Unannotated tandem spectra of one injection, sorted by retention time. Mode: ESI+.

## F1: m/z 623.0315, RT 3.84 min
(331.946;10); (393.964;18); (413.971;12); (415.967;11); (455.984;17); (475.991;19); (477.986;31); (540.005;83); (558.014;27); (623.032;100)

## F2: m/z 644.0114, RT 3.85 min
(325.205;45); (327.221;92); (328.225;22); (339.185;27); (341.198;78); (342.202;27); (343.215;100); (344.219;28); (520.506;23); (644.006;20)

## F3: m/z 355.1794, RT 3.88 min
(95.023;8); (119.060;6); (131.061;7); (135.095;8); (155.018;9); (169.081;9); (247.092;6); (279.082;6); (353.172;7); (355.180;100)

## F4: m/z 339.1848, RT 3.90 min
(107.061;26); (119.062;15); (121.077;14); (137.073;14); (145.081;20); (159.096;21); (161.111;21); (168.068;14); (175.095;16); (339.183;100)

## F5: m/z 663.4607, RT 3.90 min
(299.188;1); (325.207;1); (327.222;2); (341.200;24); (342.203;8); (343.215;100); (344.218;25); (345.226;6); (357.197;2); (622.031;2)

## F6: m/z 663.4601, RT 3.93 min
(325.204;12); (327.218;23); (328.227;5); (341.200;33); (342.203;11); (343.216;100); (344.219;29); (345.229;10); (359.212;10); (622.032;9)

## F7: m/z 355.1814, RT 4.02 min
(145.082;9); (157.078;8); (159.058;8); (159.096;17); (259.084;8); (313.167;13); (337.169;14); (339.152;9); (353.215;9); (355.179;100)

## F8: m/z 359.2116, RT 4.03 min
(121.001;9); (145.080;6); (215.125;19); (313.168;100); (314.170;13); (327.183;58); (328.186;13); (341.203;7); (357.194;17); (359.210;87)

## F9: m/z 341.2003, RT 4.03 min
(84.052;6); (105.047;8); (133.078;6); (145.078;8); (157.077;10); (159.098;8); (187.129;6); (195.100;7); (339.184;34); (341.200;100)

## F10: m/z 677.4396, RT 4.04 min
(313.167;17); (327.183;7); (339.184;26); (341.200;72); (342.202;13); (343.216;51); (344.219;9); (357.196;9); (359.211;100); (360.217;20)

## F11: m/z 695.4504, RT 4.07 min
(313.168;12); (327.184;4); (341.200;4); (355.178;3); (356.183;3); (357.195;23); (358.198;4); (359.212;100); (360.215;23); (361.224;7)

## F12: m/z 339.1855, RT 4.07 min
(93.042;76); (105.044;96); (107.060;85); (119.061;74); (131.061;55); (133.078;100); (145.079;74); (147.097;55); (159.097;70); (339.183;71)

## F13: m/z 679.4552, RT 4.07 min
(339.185;9); (340.189;8); (341.200;100); (342.204;22); (343.215;76); (344.219;18); (345.230;15); (359.211;39); (360.215;9); (361.228;6)

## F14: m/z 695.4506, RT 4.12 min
(313.169;48); (314.171;9); (327.185;7); (341.199;7); (355.183;8); (357.196;35); (358.198;6); (359.212;100); (360.214;27); (361.223;8)

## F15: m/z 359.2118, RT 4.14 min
(121.001;5); (159.097;3); (215.126;8); (313.167;100); (314.171;16); (315.178;3); (327.184;26); (328.187;4); (357.195;7); (359.212;14)

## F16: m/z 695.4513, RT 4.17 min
(205.103;4); (313.167;68); (314.170;14); (327.184;6); (341.200;7); (342.204;2); (357.195;7); (359.211;100); (360.215;23); (361.219;4)

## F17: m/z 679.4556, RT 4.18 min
(313.167;75); (314.171;15); (327.186;6); (341.200;35); (342.204;10); (343.216;100); (344.220;22); (345.229;18); (359.211;80); (360.215;21)

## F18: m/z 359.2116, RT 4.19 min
(145.080;3); (159.098;2); (313.167;100); (314.170;15); (315.173;2); (327.184;15); (328.187;2); (341.200;3); (357.195;5); (359.211;8)

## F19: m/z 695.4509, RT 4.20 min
(205.104;5); (313.168;77); (314.171;14); (327.184;8); (341.200;12); (342.204;3); (357.196;13); (359.211;100); (360.215;23); (361.220;4)

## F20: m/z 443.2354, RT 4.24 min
(105.042;7); (145.081;6); (157.080;10); (159.099;7); (323.188;12); (325.201;10); (383.212;73); (384.215;14); (385.222;14); (443.236;100)

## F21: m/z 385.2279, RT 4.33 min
(105.045;14); (107.059;18); (119.061;19); (145.080;17); (147.095;11); (159.096;21); (173.114;11); (325.204;100); (326.209;17); (385.229;15)

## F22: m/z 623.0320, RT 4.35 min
(331.944;10); (393.964;22); (413.971;14); (415.967;13); (455.983;17); (475.990;19); (477.986;35); (540.004;89); (558.015;28); (623.032;100)

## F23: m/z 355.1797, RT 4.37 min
(119.060;2); (133.082;2); (145.080;2); (147.055;2); (196.104;2); (276.116;2); (339.184;2); (353.163;2); (353.197;2); (355.179;100)

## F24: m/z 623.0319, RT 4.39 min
(393.965;15); (413.972;10); (415.967;10); (455.983;14); (475.991;14); (477.986;28); (540.004;75); (541.006;9); (558.015;25); (623.032;100)

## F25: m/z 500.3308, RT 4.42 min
(189.087;49); (198.091;100); (305.134;23); (305.185;52); (307.147;21); (331.203;33); (340.207;97); (340.710;38); (359.181;38); (377.190;23)

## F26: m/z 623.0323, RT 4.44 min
(331.945;9); (393.964;15); (413.972;10); (415.967;12); (455.983;13); (475.989;17); (477.986;27); (540.005;79); (558.016;22); (623.032;100)

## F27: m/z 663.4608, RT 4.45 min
(339.183;4); (340.188;3); (341.199;34); (342.204;7); (343.216;100); (344.219;34); (345.229;20); (346.235;3); (622.026;1)

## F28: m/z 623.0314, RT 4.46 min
(331.945;10); (393.964;18); (413.970;11); (415.966;13); (455.983;16); (475.990;18); (477.986;30); (540.004;82); (558.016;25); (623.032;100)

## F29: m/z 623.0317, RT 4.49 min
(331.945;10); (393.964;17); (413.971;11); (415.967;11); (455.983;17); (475.991;17); (477.986;30); (540.004;81); (558.015;25); (623.032;100)

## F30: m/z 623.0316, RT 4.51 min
(331.945;9); (393.964;19); (413.972;13); (415.967;11); (455.984;16); (475.990;17); (477.985;31); (540.004;82); (558.015;27); (623.031;100)

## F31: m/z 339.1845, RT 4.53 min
(81.040;11); (107.059;11); (133.077;11); (145.080;11); (149.115;13); (159.096;15); (161.112;11); (183.096;12); (337.161;15); (339.184;100)

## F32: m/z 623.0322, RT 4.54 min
(331.945;9); (393.964;18); (413.971;11); (415.968;12); (455.984;16); (475.991;17); (477.986;32); (540.004;85); (558.016;27); (623.032;100)

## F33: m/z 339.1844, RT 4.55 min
(109.074;13); (119.061;13); (131.063;17); (135.059;15); (147.097;12); (157.080;14); (159.100;13); (163.092;12); (234.134;13); (339.185;100)

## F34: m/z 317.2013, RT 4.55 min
(105.044;64); (107.060;60); (119.061;86); (131.062;64); (133.078;100); (145.079;67); (147.095;76); (157.081;73); (159.097;77); (165.071;53)

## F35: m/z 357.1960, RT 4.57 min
(119.060;15); (171.097;21); (189.070;19); (191.052;14); (287.149;12); (313.168;12); (327.181;20); (341.200;21); (355.178;38); (357.196;100)

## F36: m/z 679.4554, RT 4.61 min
(339.184;4); (341.200;39); (342.206;11); (343.216;100); (344.219;26); (345.229;8); (357.196;10); (359.212;27); (360.217;12); (361.225;6)

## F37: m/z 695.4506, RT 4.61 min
(264.255;24); (341.200;40); (343.214;37); (357.192;16); (359.213;100); (360.209;23); (373.228;13); (375.244;16); (381.197;14); (383.212;16)

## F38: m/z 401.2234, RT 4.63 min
(105.043;30); (107.061;32); (119.062;23); (147.094;27); (325.204;36); (339.186;94); (341.200;100); (343.214;37); (399.208;57); (401.225;81)

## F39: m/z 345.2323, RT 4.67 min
(91.027;22); (107.059;21); (119.061;37); (121.077;39); (145.081;28); (147.096;19); (159.097;36); (161.112;19); (343.216;100); (345.231;42)

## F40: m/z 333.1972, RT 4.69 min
(137.075;6); (149.075;11); (165.071;100); (166.075;9); (177.072;9); (189.073;10); (191.088;6); (203.090;29); (205.105;8); (283.157;7)

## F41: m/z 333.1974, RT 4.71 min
(137.074;12); (149.075;14); (165.071;100); (166.076;8); (177.072;12); (189.073;13); (203.090;31); (205.105;7); (283.158;6); (301.169;7)

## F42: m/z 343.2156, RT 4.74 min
(105.044;9); (119.061;9); (131.062;6); (133.078;8); (145.078;9); (157.082;6); (159.097;8); (173.114;6); (341.200;26); (343.216;100)

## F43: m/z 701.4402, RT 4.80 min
(323.189;4); (325.205;16); (327.221;4); (341.200;6); (343.215;8); (383.212;27); (384.215;7); (385.228;100); (386.231;22); (387.240;7)

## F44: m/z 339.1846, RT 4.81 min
(81.042;13); (105.044;12); (119.060;10); (121.078;13); (135.093;10); (145.080;12); (147.097;12); (159.096;13); (283.193;13); (339.185;100)

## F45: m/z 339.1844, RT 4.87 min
(81.039;4); (93.044;4); (105.044;6); (107.060;6); (121.076;5); (145.079;6); (157.080;7); (159.096;5); (161.073;4); (339.184;100)

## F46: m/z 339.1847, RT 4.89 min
(93.042;11); (105.041;10); (109.076;7); (119.061;10); (121.077;11); (131.063;14); (133.078;11); (145.078;14); (323.184;8); (339.184;100)

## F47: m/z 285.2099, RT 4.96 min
(105.044;77); (107.060;93); (119.061;96); (121.077;73); (133.078;100); (145.079;86); (147.095;66); (157.080;74); (159.096;79); (161.113;62)

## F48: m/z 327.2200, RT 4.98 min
(107.060;35); (119.062;41); (133.078;42); (145.080;41); (147.094;31); (157.081;49); (159.097;41); (171.097;36); (199.131;39); (327.220;100)

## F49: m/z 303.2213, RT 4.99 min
(105.043;85); (107.060;94); (119.061;100); (121.077;75); (133.078;99); (145.079;83); (147.095;87); (157.081;64); (159.096;78); (161.112;62)

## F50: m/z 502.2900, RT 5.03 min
(93.042;18); (109.075;15); (119.061;36); (121.077;18); (133.078;15); (203.161;17); (343.186;23); (361.266;100); (362.270;19); (385.202;16)

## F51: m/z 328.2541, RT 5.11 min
(105.044;56); (107.060;69); (119.061;87); (133.079;58); (145.079;70); (147.095;59); (157.081;83); (159.097;100); (171.097;63); (199.131;99)

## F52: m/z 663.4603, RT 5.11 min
(325.204;3); (339.186;5); (340.188;6); (341.200;16); (342.202;4); (343.216;100); (344.219;30); (345.228;6); (359.182;2); (359.208;2)

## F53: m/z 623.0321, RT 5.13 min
(393.965;17); (413.971;10); (415.967;13); (455.983;15); (475.990;18); (477.986;29); (540.004;84); (541.006;9); (558.015;29); (623.032;100)

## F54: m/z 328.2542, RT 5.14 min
(93.043;62); (105.043;63); (107.060;69); (119.061;96); (135.094;61); (145.080;70); (157.081;76); (159.096;75); (199.130;100); (269.214;68)

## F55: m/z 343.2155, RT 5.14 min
(93.043;12); (107.061;15); (119.061;21); (145.079;17); (147.094;14); (157.079;12); (159.098;17); (171.098;17); (341.199;46); (343.215;100)

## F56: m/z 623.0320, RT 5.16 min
(393.964;16); (413.972;10); (415.967;11); (455.984;13); (475.990;16); (477.985;28); (540.004;76); (541.007;9); (558.015;23); (623.032;100)

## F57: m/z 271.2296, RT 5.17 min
(105.044;78); (119.061;100); (133.078;84); (145.079;88); (147.095;77); (157.081;86); (159.096;91); (173.113;76); (199.130;70); (269.214;65)

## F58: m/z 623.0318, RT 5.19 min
(393.965;14); (413.972;10); (415.968;8); (455.985;13); (475.991;15); (477.987;28); (540.004;75); (541.007;8); (558.016;25); (623.032;100)

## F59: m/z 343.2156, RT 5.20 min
(105.044;19); (107.060;15); (133.079;15); (145.080;24); (147.096;14); (159.097;19); (171.097;15); (231.121;65); (341.199;45); (343.216;100)

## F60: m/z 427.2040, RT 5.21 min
(84.053;3); (129.080;3); (130.063;3); (147.093;2); (203.086;3); (367.180;94); (368.183;20); (369.188;3); (385.193;3); (427.204;100)

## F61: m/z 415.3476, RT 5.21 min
(70.035;16); (115.062;100); (116.046;39); (141.045;8); (361.315;7); (379.324;12); (380.311;16); (397.337;8); (398.318;10); (415.347;7)

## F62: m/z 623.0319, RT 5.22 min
(393.965;14); (413.971;10); (415.967;9); (455.983;14); (475.991;14); (477.986;27); (540.005;72); (541.007;8); (558.016;24); (623.032;100)

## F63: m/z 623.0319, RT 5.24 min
(331.945;9); (393.964;18); (413.972;10); (415.968;10); (455.984;14); (475.991;19); (477.986;28); (540.004;80); (558.015;25); (623.031;100)

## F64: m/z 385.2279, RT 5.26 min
(93.042;10); (105.044;8); (119.061;11); (133.079;9); (145.080;9); (323.189;26); (325.204;49); (327.219;12); (383.212;69); (385.227;100)

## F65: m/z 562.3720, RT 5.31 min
(86.068;2); (104.081;54); (105.084;4); (132.079;22); (133.083;2); (178.089;8); (252.129;2); (359.180;1); (401.193;2); (562.372;100)

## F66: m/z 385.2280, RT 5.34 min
(93.042;3); (105.044;2); (107.060;4); (119.061;3); (121.077;2); (133.078;2); (145.079;2); (151.090;2); (325.204;11); (385.228;100)

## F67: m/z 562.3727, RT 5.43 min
(72.998;1); (86.068;1); (104.081;54); (105.084;3); (132.079;21); (133.082;1); (366.170;1); (434.232;1); (562.372;100)

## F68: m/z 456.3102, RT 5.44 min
(81.040;8); (123.093;14); (168.049;32); (196.153;22); (208.153;20); (250.204;7); (264.219;17); (276.220;8); (332.285;100); (333.289;26)

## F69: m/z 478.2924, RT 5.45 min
(136.051;5); (146.987;8); (218.136;11); (352.252;5); (354.268;85); (355.272;19); (403.245;22); (404.251;16); (416.252;7); (478.293;100)

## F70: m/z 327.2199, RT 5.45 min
(93.042;33); (105.044;33); (119.061;50); (131.062;27); (145.078;29); (159.097;32); (199.131;32); (269.216;29); (325.206;44); (327.219;100)

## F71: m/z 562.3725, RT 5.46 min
(104.081;55); (105.084;3); (119.062;2); (121.076;3); (132.079;16); (133.083;2); (157.081;2); (434.233;7); (435.238;3); (562.372;100)

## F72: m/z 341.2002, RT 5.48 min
(95.057;12); (107.059;15); (109.077;11); (119.063;22); (145.079;13); (147.095;14); (161.074;15); (299.189;11); (339.184;46); (341.200;100)

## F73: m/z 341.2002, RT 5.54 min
(93.041;12); (119.062;14); (121.077;10); (133.079;15); (140.085;11); (149.075;8); (157.080;11); (159.095;10); (339.187;28); (341.199;100)

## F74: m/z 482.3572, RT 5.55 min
(86.068;13); (98.958;2); (104.081;100); (105.084;5); (124.976;24); (166.042;4); (184.055;80); (185.058;5); (343.184;2); (482.357;63)

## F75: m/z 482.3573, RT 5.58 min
(86.068;12); (104.081;100); (105.084;6); (124.976;23); (166.043;3); (184.055;80); (185.058;4); (341.171;4); (359.181;6); (482.357;49)

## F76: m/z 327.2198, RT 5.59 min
(119.061;5); (121.077;5); (133.079;5); (145.079;6); (157.079;5); (159.096;7); (171.099;6); (213.149;5); (325.204;100); (327.219;33)

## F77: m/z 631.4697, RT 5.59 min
(322.196;1); (325.204;100); (326.208;30); (327.220;81); (328.224;18); (329.230;3); (345.232;2); (359.182;2)

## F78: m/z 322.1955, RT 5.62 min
(93.042;7); (107.060;10); (121.077;6); (133.078;7); (147.095;8); (171.074;26); (180.080;79); (189.086;100); (198.092;7); (322.195;23)

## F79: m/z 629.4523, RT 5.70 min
(184.057;3); (311.188;6); (323.185;1); (325.205;100); (326.207;21); (327.218;39); (328.224;8); (329.236;8); (343.215;2); (359.184;2)

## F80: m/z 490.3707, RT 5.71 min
(72.998;1); (86.068;1); (104.081;68); (105.085;5); (132.079;21); (133.082;1); (252.132;1); (313.264;1); (490.371;100)

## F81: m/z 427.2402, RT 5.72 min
(105.044;9); (119.061;10); (131.063;9); (133.079;9); (159.097;9); (199.132;9); (307.192;12); (367.216;100); (368.221;24); (427.241;34)

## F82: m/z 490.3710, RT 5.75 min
(104.081;56); (109.074;5); (132.079;17); (239.222;6); (313.266;19); (314.270;7); (385.197;3); (429.254;6); (432.248;10); (490.370;100)

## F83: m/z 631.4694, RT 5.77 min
(325.205;17); (326.208;5); (327.220;100); (328.224;21); (329.230;4)

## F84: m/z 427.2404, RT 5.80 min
(107.059;3); (133.078;3); (145.080;5); (159.096;5); (307.193;11); (367.217;100); (368.219;20); (369.224;6); (371.182;8); (427.240;19)

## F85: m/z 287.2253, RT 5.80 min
(105.044;58); (107.060;45); (119.061;100); (121.077;57); (133.078;45); (145.080;54); (147.095;44); (157.080;43); (159.096;63); (161.112;44)

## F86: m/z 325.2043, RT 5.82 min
(93.042;3); (95.059;5); (105.044;4); (119.062;4); (121.077;3); (131.062;3); (145.080;4); (159.096;3); (172.081;4); (325.204;100)

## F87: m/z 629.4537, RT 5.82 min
(314.197;1); (325.204;100); (326.208;21); (327.220;52); (328.223;10); (329.229;1); (341.170;2); (343.188;1); (343.213;1); (359.181;1)

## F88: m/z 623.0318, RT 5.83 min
(325.204;100); (341.171;10); (343.185;9); (359.181;10); (393.965;8); (475.990;8); (477.985;15); (540.004;41); (558.015;12); (623.032;54)

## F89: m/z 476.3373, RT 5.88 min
(147.095;9); (181.088;13); (306.200;16); (315.206;9); (325.176;11); (341.171;11); (343.186;100); (344.189;28); (361.197;41); (362.200;10)

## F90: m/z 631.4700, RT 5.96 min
(306.200;5); (315.206;4); (325.175;3); (325.203;4); (327.220;100); (328.224;22); (343.186;15); (344.189;4); (361.197;7); (611.413;3)

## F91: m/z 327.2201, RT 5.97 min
(105.044;14); (119.061;14); (143.063;14); (145.079;11); (157.081;17); (185.115;16); (199.132;19); (269.215;16); (325.203;17); (327.220;100)

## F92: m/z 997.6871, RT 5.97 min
(371.182;43); (372.186;10); (389.194;58); (390.197;13); (407.205;62); (408.208;14); (425.216;13); (693.442;100); (694.446;46); (695.448;12)

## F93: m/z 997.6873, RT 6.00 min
(371.182;49); (372.186;11); (389.193;65); (390.197;15); (407.205;69); (408.208;16); (425.216;14); (693.442;100); (694.445;46); (695.448;11)

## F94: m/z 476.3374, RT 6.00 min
(293.133;9); (306.200;13); (306.702;8); (315.206;14); (325.175;24); (343.186;100); (344.190;26); (361.198;45); (362.201;10); (379.209;10)

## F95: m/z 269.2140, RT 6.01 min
(119.061;66); (143.063;72); (145.079;68); (157.080;100); (171.097;79); (173.113;60); (185.114;72); (199.131;67); (213.148;53); (269.214;80)

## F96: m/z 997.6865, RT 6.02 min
(371.184;49); (387.176;17); (389.193;83); (390.197;18); (407.205;88); (408.209;15); (425.214;12); (693.441;100); (694.445;49); (695.445;13)

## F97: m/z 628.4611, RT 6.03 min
(315.206;2); (323.192;1); (324.209;2); (325.204;39); (326.208;9); (327.220;100); (328.224;15); (343.186;2); (345.231;2); (361.198;1)

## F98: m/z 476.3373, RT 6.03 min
(190.094;19); (315.206;27); (315.707;19); (324.211;28); (325.172;24); (343.186;100); (344.191;23); (352.313;19); (361.197;80); (362.198;26)

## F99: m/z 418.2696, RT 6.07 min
(136.051;3); (150.068;8); (155.988;2); (218.136;26); (219.142;6); (286.203;4); (354.269;47); (355.272;10); (403.243;3); (418.269;100)

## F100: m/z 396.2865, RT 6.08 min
(81.040;11); (108.022;45); (109.076;13); (123.093;22); (196.152;24); (208.153;21); (264.219;20); (327.219;17); (332.286;100); (333.288;20)

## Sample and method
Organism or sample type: Sarcophyton glaucum
Acquired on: maXis
Extract: dichloromethane-methanol (1:1)
Latitude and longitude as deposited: 7.18 N, 134.36 E
Material: soft coral tissue, dried
Method: C18 reverse phase, ESI positive, maXis
Genotype: clade D
Study: Sarcophyton coral samples from Palau
